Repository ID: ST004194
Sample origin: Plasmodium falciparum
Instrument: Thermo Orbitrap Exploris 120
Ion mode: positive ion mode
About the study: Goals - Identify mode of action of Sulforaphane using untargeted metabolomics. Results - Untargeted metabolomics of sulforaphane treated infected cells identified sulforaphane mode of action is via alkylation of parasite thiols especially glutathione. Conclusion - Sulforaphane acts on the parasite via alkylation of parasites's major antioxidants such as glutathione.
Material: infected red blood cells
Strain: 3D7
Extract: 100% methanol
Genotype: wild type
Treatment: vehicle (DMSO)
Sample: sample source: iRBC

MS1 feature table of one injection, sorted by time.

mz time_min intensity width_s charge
128.957 13.08 2.9e5 17 -
424.250 13.09 2.8e5 73 -
917.768 13.09 2.6e5 21 -
426.716 13.11 6.5e5 56 -
479.197 13.11 4.0e5 18 -
888.352 13.11 2.3e5 9 -
423.247 13.15 1.3e6 77 -
404.734 13.15 7.8e5 77 -
475.347 13.15 3.5e5 19 -
373.734 13.18 1.1e6 71 -
468.206 13.18 6.3e5 56 -
405.236 13.26 2.3e5 49 -
321.700 13.32 9.0e5 25 2
340.245 13.34 2.4e5 6 -
229.182 13.35 2.2e5 12 -
304.162 13.37 3.2e5 12 -
478.335 13.37 2.4e5 66 -
340.273 13.41 3.1e5 14 -
74.096 13.44 1.7e6 27 -
352.755 13.46 4.4e5 27 -
340.244 13.46 3.6e5 10 -
289.097 13.50 3.7e5 23 -
465.337 13.50 2.6e5 38 -
453.316 13.52 2.3e5 5 -
360.256 13.58 3.9e5 35 -
188.116 13.58 3.2e5 15 -
74.096 13.61 1.5e6 11 -
331.254 13.63 3.5e5 4 -
340.245 13.64 5.3e5 19 -
497.337 13.64 2.4e5 45 -
464.836 13.66 7.8e5 39 -
215.175 13.66 3.6e5 62 -
340.747 13.69 2.8e5 16 -
118.086 13.70 2.3e6 39 -
74.096 13.70 1.7e6 8 -
464.334 13.70 1.4e6 53 -
276.196 13.70 9.3e5 52 1
100.112 13.70 6.3e5 94 -
228.173 13.70 4.3e5 67 -
75.502 13.73 2.1e6 20 -
